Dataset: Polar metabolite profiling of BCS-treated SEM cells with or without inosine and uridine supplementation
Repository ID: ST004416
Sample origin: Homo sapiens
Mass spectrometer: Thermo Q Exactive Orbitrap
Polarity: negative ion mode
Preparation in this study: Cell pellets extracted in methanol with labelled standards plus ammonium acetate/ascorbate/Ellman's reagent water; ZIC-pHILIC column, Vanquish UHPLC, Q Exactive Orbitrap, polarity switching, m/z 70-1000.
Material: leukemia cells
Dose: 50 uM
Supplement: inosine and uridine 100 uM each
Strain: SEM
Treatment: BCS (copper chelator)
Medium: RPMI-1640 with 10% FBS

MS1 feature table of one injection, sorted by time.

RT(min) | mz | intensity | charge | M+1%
11.06 | 128.969 | 4.3e5 | - | -
11.06 | 221.939 | 4.0e5 | - | -
11.06 | 204.980 | 3.9e5 | - | -
11.06 | 245.011 | 3.0e5 | - | -
11.06 | 245.030 | 3.0e5 | - | -
11.06 | 201.022 | 2.7e5 | - | -
11.06 | 290.947 | 2.1e5 | - | -
11.06 | 400.984 | 1.9e5 | - | -
11.06 | 364.052 | 1.6e5 | - | -
11.06 | 263.004 | 1.4e5 | - | -
11.06 | 202.942 | 1.2e5 | - | -
11.06 | 174.042 | 1.2e5 | - | -
11.06 | 168.014 | 8.3e4 | - | -
11.06 | 290.020 | 8.3e4 | - | -
11.06 | 524.078 | 8.1e4 | - | -
11.06 | 175.036 | 7.8e4 | - | -
11.06 | 234.903 | 7.7e4 | - | -
11.06 | 337.022 | 6.3e4 | - | -
11.06 | 244.015 | 6.1e4 | - | -
11.06 | 124.042 | 5.9e4 | - | -
11.06 | 340.973 | 5.8e4 | - | -
11.06 | 304.012 | 5.5e4 | - | -
11.08 | 261.006 | 6.2e5 | - | -
11.08 | 215.057 | 2.9e5 | - | -
11.08 | 300.914 | 2.3e5 | - | -
11.08 | 510.956 | 1.8e5 | - | -
11.08 | 155.036 | 1.5e5 | - | -
11.08 | 149.956 | 1.1e5 | - | -
11.08 | 114.986 | 1.0e5 | - | -
11.08 | 85.004 | 9.3e4 | - | -
11.08 | 325.022 | 9.1e4 | - | -
11.08 | 277.018 | 8.8e4 | - | -
11.08 | 251.077 | 8.7e4 | - | -
11.08 | 162.920 | 8.4e4 | - | -
11.08 | 308.072 | 7.5e4 | - | -
11.08 | 293.534 | 7.0e4 | - | -
11.08 | 173.027 | 6.9e4 | - | -
11.08 | 305.062 | 6.6e4 | - | -
11.08 | 296.026 | 6.4e4 | - | -
11.08 | 479.085 | 6.2e4 | - | -
11.08 | 189.005 | 5.9e4 | - | -
11.08 | 125.037 | 5.3e4 | - | -
11.10 | 200.966 | 3.3e5 | - | -
11.10 | 400.949 | 1.1e5 | - | -
11.10 | 230.996 | 1.0e5 | - | -
11.12 | 289.001 | 1.1e6 | 1 | 10
11.12 | 301.020 | 8.0e5 | - | -
11.12 | 376.894 | 2.8e5 | - | -
11.12 | 270.939 | 2.7e5 | - | -
11.12 | 166.976 | 1.4e5 | - | -
11.12 | 384.989 | 1.1e5 | - | -
11.12 | 425.094 | 1.1e5 | - | -
11.12 | 320.991 | 1.1e5 | - | -
11.12 | 366.927 | 1.0e5 | - | -
11.12 | 312.943 | 9.5e4 | - | -
11.12 | 197.003 | 8.0e4 | - | -
11.12 | 437.038 | 6.9e4 | - | -
11.12 | 348.916 | 6.7e4 | - | -
11.12 | 421.043 | 6.1e4 | - | -
11.12 | 398.968 | 5.7e4 | - | -
11.12 | 121.042 | 5.4e4 | - | -
11.12 | 156.003 | 4.2e4 | - | -
11.14 | 210.973 | 9.2e5 | - | -
11.14 | 288.949 | 7.8e5 | - | -
11.14 | 201.041 | 4.9e5 | - | -
11.14 | 281.015 | 3.3e5 | - | -
11.14 | 209.977 | 2.3e5 | - | -
11.14 | 282.957 | 1.2e5 | - | -
11.14 | 368.994 | 8.9e4 | - | -
11.14 | 289.949 | 7.9e4 | - | -
11.14 | 130.967 | 6.4e4 | - | -
11.14 | 277.001 | 5.5e4 | - | -
11.16 | 265.020 | 1.1e6 | 1 | 8
11.16 | 203.021 | 3.8e5 | - | -
11.16 | 391.051 | 3.3e5 | - | -
11.16 | 287.953 | 2.0e5 | - | -
11.16 | 335.062 | 1.6e5 | - | -
11.16 | 246.062 | 1.4e5 | - | -
11.16 | 269.943 | 9.5e4 | - | -
11.16 | 438.057 | 9.3e4 | - | -
11.16 | 135.037 | 8.4e4 | - | -
11.16 | 422.998 | 6.1e4 | - | -
11.16 | 210.041 | 5.1e4 | - | -
11.18 | 439.053 | 3.1e5 | - | -
11.18 | 278.998 | 1.5e5 | - | -
11.18 | 187.026 | 9.8e4 | - | -
11.18 | 380.544 | 6.9e4 | - | -
11.18 | 82.961 | 6.9e4 | - | -
11.18 | 465.982 | 6.6e4 | - | -
11.18 | 171.031 | 6.5e4 | - | -
11.18 | 100.012 | 6.3e4 | - | -
11.18 | 87.020 | 6.1e4 | - | -
11.18 | 92.027 | 4.3e4 | - | -
11.20 | 235.010 | 1.8e5 | - | -
11.20 | 390.982 | 1.7e5 | - | -
11.20 | 157.015 | 1.2e5 | - | -
11.20 | 208.938 | 9.8e4 | - | -
11.20 | 557.081 | 6.1e4 | - | -
11.20 | 379.007 | 5.5e4 | - | -
11.22 | 439.019 | 1.4e5 | - | -
11.22 | 247.057 | 1.1e5 | - | -
11.22 | 363.094 | 6.9e4 | - | -
11.22 | 319.048 | 5.6e4 | - | -
11.22 | 123.903 | 4.1e4 | - | -
11.24 | 261.073 | 1.4e5 | - | -
11.24 | 528.992 | 8.2e4 | - | -
11.24 | 124.005 | 7.0e4 | - | -
11.24 | 113.001 | 5.7e4 | - | -
11.26 | 133.016 | 1.0e6 | - | -
11.26 | 293.051 | 5.8e5 | 1 | 15
11.26 | 118.943 | 2.5e5 | - | -
11.26 | 441.033 | 8.7e4 | - | -
11.26 | 270.992 | 7.7e4 | - | -
11.26 | 272.918 | 5.8e4 | - | -
11.26 | 139.016 | 5.6e4 | - | -
11.26 | 134.026 | 5.2e4 | - | -
11.26 | 118.006 | 4.8e4 | - | -
11.28 | 408.047 | 1.5e6 | - | -
11.28 | 217.036 | 6.5e5 | - | -
11.28 | 272.041 | 4.7e5 | 1 | 12
11.28 | 303.036 | 2.4e5 | - | -
11.28 | 216.910 | 2.2e5 | - | -
11.28 | 514.094 | 8.0e4 | - | -
11.28 | 513.017 | 6.3e4 | - | -
11.28 | 431.026 | 5.8e4 | - | -
11.30 | 304.982 | 8.6e5 | 1 | 9
11.30 | 138.972 | 3.5e5 | - | -
11.30 | 365.054 | 1.2e5 | - | -
11.30 | 549.053 | 8.4e4 | - | -
11.30 | 171.989 | 6.2e4 | - | -
11.32 | 492.932 | 5.6e5 | 1 | 13
11.32 | 194.928 | 5.5e5 | - | -
11.32 | 231.015 | 1.9e5 | - | -
11.32 | 98.956 | 1.6e5 | - | -
11.32 | 594.926 | 1.3e5 | - | -
11.32 | 509.059 | 1.3e5 | - | -
11.32 | 395.027 | 6.3e4 | - | -
11.32 | 322.078 | 5.6e4 | - | -
11.34 | 288.987 | 1.6e5 | - | -
11.34 | 391.020 | 1.4e5 | - | -
11.34 | 197.978 | 1.4e5 | - | -
11.34 | 174.938 | 9.9e4 | - | -
11.34 | 218.039 | 8.9e4 | - | -
11.34 | 465.069 | 5.9e4 | - | -
11.34 | 510.078 | 5.7e4 | - | -
11.34 | 201.982 | 5.3e4 | - | -
11.34 | 99.020 | 4.9e4 | - | -
11.36 | 186.005 | 6.9e5 | - | -
11.36 | 513.090 | 4.0e5 | - | -
11.36 | 78.959 | 2.3e5 | - | -
11.36 | 229.959 | 6.8e4 | - | -
11.36 | 124.042 | 4.6e4 | - | -
11.37 | 390.036 | 9.7e5 | - | -
11.37 | 495.079 | 1.6e5 | - | -
11.37 | 423.058 | 7.7e4 | - | -
11.37 | 441.069 | 5.9e4 | - | -
11.37 | 538.880 | 4.0e4 | - | -
11.37 | 169.989 | 3.6e4 | - | -
11.39 | 87.009 | 8.0e5 | - | -
11.39 | 402.995 | 7.9e5 | - | -
11.39 | 442.017 | 5.0e5 | - | -
11.39 | 351.038 | 3.6e5 | - | -
11.39 | 142.016 | 3.5e5 | - | -
11.39 | 511.074 | 2.1e5 | - | -
11.39 | 111.021 | 1.9e5 | - | -
11.39 | 396.970 | 1.8e5 | - | -
11.39 | 212.990 | 1.7e5 | - | -
11.39 | 493.946 | 1.6e5 | 2 | 40
11.39 | 302.966 | 1.5e5 | - | -
11.39 | 512.094 | 1.2e5 | - | -
11.39 | 158.926 | 1.1e5 | - | -
11.39 | 362.084 | 1.1e5 | - | -
11.39 | 602.898 | 1.1e5 | - | -
11.39 | 82.030 | 8.4e4 | - | -
11.39 | 269.950 | 8.2e4 | - | -
11.39 | 175.087 | 6.8e4 | - | -
11.39 | 383.047 | 5.8e4 | - | -
11.39 | 551.069 | 5.6e4 | - | -
11.39 | 365.975 | 5.0e4 | - | -
11.39 | 80.012 | 4.8e4 | - | -
11.41 | 251.962 | 1.6e6 | 2 | 21
11.41 | 365.036 | 1.2e6 | 1 | 15
11.41 | 463.003 | 5.7e5 | 1 | 15
11.41 | 294.993 | 4.1e5 | - | -
11.41 | 392.903 | 2.2e5 | - | -
11.41 | 433.062 | 1.2e5 | - | -
11.41 | 526.911 | 1.2e5 | - | -
11.41 | 364.028 | 8.0e4 | - | -
11.41 | 212.974 | 6.2e4 | - | -
11.41 | 405.068 | 6.2e4 | - | -
11.41 | 405.047 | 5.4e4 | - | -
11.41 | 187.009 | 5.3e4 | - | -
11.41 | 288.975 | 4.1e4 | - | -
11.41 | 171.001 | 3.9e4 | - | -
11.43 | 216.015 | 1.2e6 | 1 | 19
11.43 | 124.018 | 7.9e5 | - | -
11.43 | 252.960 | 2.3e5 | - | -
11.43 | 272.992 | 2.1e5 | - | -
11.43 | 293.997 | 1.3e5 | - | -
11.43 | 374.041 | 8.5e4 | - | -
